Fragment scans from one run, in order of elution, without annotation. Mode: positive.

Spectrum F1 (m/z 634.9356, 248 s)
large (over 50%): m/z 89.066, 133.095
medium (15 to 50%): m/z 102.074, 124.088, 177.123, 337.128
small (up to 15%): m/z 80.061, 87.050, 90.069, 131.078, 134.099, 137.067, 144.087, 146.102, 149.069, 155.109, 166.101, 175.112, 181.065, 221.153, 249.125, 293.151, 309.210, 321.158, 321.189, 323.176, 323.206, 325.117, 335.205, 338.138, 365.163, 369.180, 375.224, 407.231, 633.320, 633.384

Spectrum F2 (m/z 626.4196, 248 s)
large (over 50%): m/z 623.073
medium (15 to 50%): m/z 89.066, 133.095, 167.081, 177.124, 624.076
small (up to 15%): m/z 80.061, 87.048, 102.074, 123.053, 124.089, 144.090, 146.103, 155.109, 163.088, 178.126, 181.063, 207.114, 259.101, 309.188, 311.161, 337.126, 338.128, 365.158, 369.148, 385.214, 394.998, 397.230, 399.223, 415.190, 540.044, 541.042, 559.058, 623.374, 624.362, 624.406

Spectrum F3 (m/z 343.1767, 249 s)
large (over 50%): m/z 105.041, 163.086
small (up to 15%): m/z 81.073, 93.074, 95.057, 95.092, 99.052, 106.044, 109.071, 109.109, 111.087, 123.090, 123.125, 125.105, 133.073, 135.052, 135.092, 137.106, 143.115, 149.068, 149.107, 153.101, 161.107, 164.091, 165.104, 166.073, 177.138, 181.058, 183.116, 195.161, 197.026, 221.130, 233.168, 323.254, 341.217, 341.265

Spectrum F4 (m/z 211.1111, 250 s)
large (over 50%): m/z 105.041, 149.070
small (up to 15%): m/z 77.045, 81.075, 91.061, 93.077, 95.056, 105.077, 106.046, 107.094, 115.064, 119.093, 123.089, 133.110, 135.089, 150.073

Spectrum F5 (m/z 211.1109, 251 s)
large (over 50%): m/z 105.041
medium (15 to 50%): m/z 149.070
small (up to 15%): m/z 77.045, 91.060, 93.075, 95.056, 99.049, 105.080, 106.044, 107.093, 115.062, 121.111, 135.090, 142.087, 150.075

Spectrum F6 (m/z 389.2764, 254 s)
large (over 50%): m/z 389.275
medium (15 to 50%): m/z 217.096, 235.109
small (up to 15%): m/z 95.093, 97.107, 105.040, 105.076, 109.109, 111.089, 125.104, 133.109, 135.088, 135.127, 137.105, 139.085, 147.127, 153.101, 155.118, 161.109, 163.126, 189.121, 191.114, 215.035, 218.100, 233.112, 236.111, 247.102, 251.093, 257.140, 265.103, 277.122, 324.178, 333.190, 342.197, 387.259, 387.302

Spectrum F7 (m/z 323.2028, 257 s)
large (over 50%): m/z 306.225, 323.204
medium (15 to 50%): m/z 138.064, 278.229, 307.227, 321.189
small (up to 15%): m/z 99.049, 105.041, 107.093, 109.075, 121.110, 123.089, 125.068, 133.109, 135.088, 139.070, 145.109, 149.071, 152.080, 155.080, 165.103, 194.130, 195.139, 197.026, 215.035, 237.175, 263.103, 278.195, 305.196, 306.182

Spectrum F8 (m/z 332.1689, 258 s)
large (over 50%): m/z 149.069
medium (15 to 50%): m/z 105.040
small (up to 15%): m/z 106.044, 107.094, 121.108, 125.069, 150.071, 163.121, 181.133, 191.119, 209.130, 215.035

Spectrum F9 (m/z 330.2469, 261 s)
large (over 50%): m/z 149.068
medium (15 to 50%): m/z 105.040, 209.129
small (up to 15%): m/z 95.090, 97.071, 106.043, 121.108, 123.085, 125.067, 126.069, 127.120, 135.125, 145.107, 149.106, 150.072, 151.121, 155.115, 163.121, 173.106, 181.134, 191.119, 210.134, 277.197, 295.207

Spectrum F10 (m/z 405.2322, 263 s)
large (over 50%): m/z 227.140
medium (15 to 50%): m/z 111.086, 125.066, 125.103, 143.079, 149.069, 149.106, 153.100, 157.096, 171.111, 175.106, 189.123, 199.107, 213.124, 217.118, 231.135, 245.152, 387.222
small (up to 15%): m/z 79.059, 83.090, 95.091, 97.071, 97.106, 105.041, 107.092, 109.108, 123.087, 126.105, 131.092, 139.085, 143.116, 144.086, 161.091, 217.156, 228.144, 403.285

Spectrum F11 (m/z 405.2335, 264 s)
large (over 50%): m/z 125.103, 227.140
medium (15 to 50%): m/z 97.106, 123.088, 125.066, 131.092, 143.080, 149.067, 149.104, 151.085, 171.110, 189.122, 199.107, 217.117, 228.144, 245.154, 387.223
small (up to 15%): m/z 79.060, 83.092, 95.055, 95.090, 97.070, 105.038, 105.076, 107.089, 111.086, 135.088, 141.101, 144.081, 153.101, 163.084, 217.157, 231.136, 243.138, 388.228, 403.232

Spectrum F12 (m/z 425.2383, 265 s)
large (over 50%): m/z 425.239
medium (15 to 50%): m/z 180.999, 227.142, 423.224, 423.258
small (up to 15%): m/z 97.072, 105.038, 109.107, 123.086, 124.089, 125.071, 125.104, 131.094, 133.108, 135.086, 143.079, 147.126, 149.106, 153.004, 157.095, 162.990, 163.084, 167.078, 189.124, 199.012, 199.106, 209.091, 212.095, 217.116, 223.147, 228.148, 249.077, 291.123, 351.231, 422.247, 422.290

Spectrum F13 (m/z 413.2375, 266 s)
large (over 50%): m/z 413.237
medium (15 to 50%): m/z 411.222
small (up to 15%): m/z 99.050, 105.041, 105.075, 109.108, 121.110, 125.104, 127.121, 131.094, 135.087, 141.101, 149.069, 149.105, 151.081, 163.122, 165.095, 167.076, 195.112, 197.022, 207.151, 209.131, 213.090, 215.036, 231.103, 249.158, 291.135, 296.111, 351.158, 395.266, 410.243, 410.286, 411.186, 411.307

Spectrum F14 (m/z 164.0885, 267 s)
large (over 50%): m/z 105.041
medium (15 to 50%): m/z 77.044, 95.055
small (up to 15%): m/z 78.045, 84.962, 96.058, 106.045

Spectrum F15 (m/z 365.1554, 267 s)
large (over 50%): m/z 365.155
medium (15 to 50%): m/z 105.040, 135.088, 197.027, 215.037, 363.235
small (up to 15%): m/z 95.054, 95.090, 99.051, 109.105, 125.102, 147.124, 155.113, 163.083, 165.089, 167.083, 179.011, 195.158, 209.077, 243.113, 251.140, 346.254, 349.220, 363.197

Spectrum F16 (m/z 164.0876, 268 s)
large (over 50%): m/z 105.040
medium (15 to 50%): m/z 95.054
small (up to 15%): m/z 77.043, 84.966, 91.063, 96.059, 106.042

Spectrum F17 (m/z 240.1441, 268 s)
large (over 50%): m/z 105.040
medium (15 to 50%): m/z 163.084
small (up to 15%): m/z 77.042, 79.061, 95.055, 106.044, 123.051, 164.090

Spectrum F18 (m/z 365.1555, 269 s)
large (over 50%): m/z 365.154
small (up to 15%): m/z 99.051, 105.039, 121.105, 135.054, 149.071, 159.127, 215.035, 222.132, 229.085, 257.081, 269.122, 305.154, 307.204, 363.207

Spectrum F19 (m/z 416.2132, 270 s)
large (over 50%): m/z 149.068
medium (15 to 50%): m/z 105.039, 414.350
small (up to 15%): m/z 93.075, 95.054, 99.049, 111.089, 123.087, 125.067, 125.102, 135.089, 145.057, 147.125, 149.104, 150.072, 151.046, 153.102, 155.113, 167.080, 177.133, 189.091, 189.133, 193.096, 195.112, 209.128, 215.036, 233.112, 235.140, 261.122, 263.090, 287.135, 335.201, 414.312

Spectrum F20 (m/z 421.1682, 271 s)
large (over 50%): m/z 421.169
medium (15 to 50%): m/z 180.999, 419.263
small (up to 15%): m/z 81.074, 105.039, 105.072, 107.093, 109.109, 111.089, 119.092, 121.106, 125.104, 137.103, 143.116, 147.123, 149.068, 153.002, 155.115, 157.093, 159.124, 162.989, 163.085, 167.079, 167.116, 189.101, 193.112, 197.023, 215.030, 229.086, 229.152, 261.119, 305.151, 345.196

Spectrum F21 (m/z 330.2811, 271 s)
large (over 50%): m/z 149.067
medium (15 to 50%): m/z 105.039, 158.163
small (up to 15%): m/z 81.075, 91.059, 95.091, 106.043, 107.091, 109.104, 111.086, 123.124, 137.103, 140.152, 149.105, 150.071, 156.182, 159.166, 163.119, 209.041, 215.036, 253.030

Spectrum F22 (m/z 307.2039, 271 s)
large (over 50%): m/z 307.204
medium (15 to 50%): m/z 105.039, 137.103, 197.022, 290.225
small (up to 15%): m/z 91.058, 93.069, 95.056, 105.077, 106.044, 109.069, 121.071, 123.086, 131.093, 136.083, 147.090, 149.106, 151.120, 151.993, 159.124, 163.081, 165.134, 205.140, 211.033, 215.032, 229.043, 262.157, 262.230, 273.201, 291.225, 305.185

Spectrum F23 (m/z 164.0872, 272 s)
large (over 50%): m/z 105.040
medium (15 to 50%): m/z 77.043, 95.054
small (up to 15%): m/z 78.047, 96.057, 106.044

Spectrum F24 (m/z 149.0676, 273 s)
large (over 50%): m/z 105.040
medium (15 to 50%): m/z 77.043, 95.054
small (up to 15%): m/z 78.046, 106.045, 149.065

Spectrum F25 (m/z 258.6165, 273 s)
large (over 50%): m/z 105.039, 215.034
medium (15 to 50%): m/z 163.084, 179.011, 197.022
small (up to 15%): m/z 77.044, 95.054, 106.043, 112.999, 123.052, 131.008, 133.025, 149.021, 151.035, 161.000, 164.087, 175.015, 180.013, 193.027, 198.026, 209.079, 211.038, 216.037, 219.026, 229.050, 233.044

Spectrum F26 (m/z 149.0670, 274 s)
large (over 50%): m/z 105.040
medium (15 to 50%): m/z 77.043, 95.054, 149.067
small (up to 15%): m/z 96.056, 106.051, 132.087

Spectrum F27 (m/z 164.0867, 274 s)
large (over 50%): m/z 105.040
medium (15 to 50%): m/z 77.043, 95.054
small (up to 15%): m/z 78.048, 79.060, 96.057, 106.044

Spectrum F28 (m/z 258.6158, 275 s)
large (over 50%): m/z 105.039
medium (15 to 50%): m/z 163.083, 215.033
small (up to 15%): m/z 91.059, 95.055, 106.042, 107.045, 109.108, 117.008, 123.088, 131.005, 151.036, 151.083, 160.999, 164.087, 179.011, 180.014, 189.054, 197.022, 198.025, 207.153, 211.040, 216.037, 229.047

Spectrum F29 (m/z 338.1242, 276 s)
large (over 50%): m/z 105.039, 150.992, 215.033, 253.026
medium (15 to 50%): m/z 97.069, 123.086, 147.126, 149.067, 159.090, 163.084, 169.003, 177.100, 179.009, 197.023, 209.040, 212.996, 231.004, 257.996, 323.247, 336.200, 338.122

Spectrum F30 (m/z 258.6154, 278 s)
large (over 50%): m/z 105.039, 197.022, 215.033
medium (15 to 50%): m/z 163.084, 179.010
small (up to 15%): m/z 59.054, 77.041, 95.054, 106.042, 112.996, 115.011, 117.007, 123.051, 131.007, 133.025, 149.020, 151.035, 160.999, 164.087, 167.030, 171.041, 173.056, 180.013, 183.002, 184.011, 189.054, 191.067, 198.026, 207.064, 209.079, 216.036, 217.035, 219.025, 233.046, 238.050, 255.068

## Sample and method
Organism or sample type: Homo sapiens
Acquired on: maXis
Preparation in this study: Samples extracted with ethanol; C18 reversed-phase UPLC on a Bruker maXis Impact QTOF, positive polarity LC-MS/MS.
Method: C18 RP-UPLC maXis Impact positive mode
Material: oral cavity swab
Clinical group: healthy late preterm infant
Tags: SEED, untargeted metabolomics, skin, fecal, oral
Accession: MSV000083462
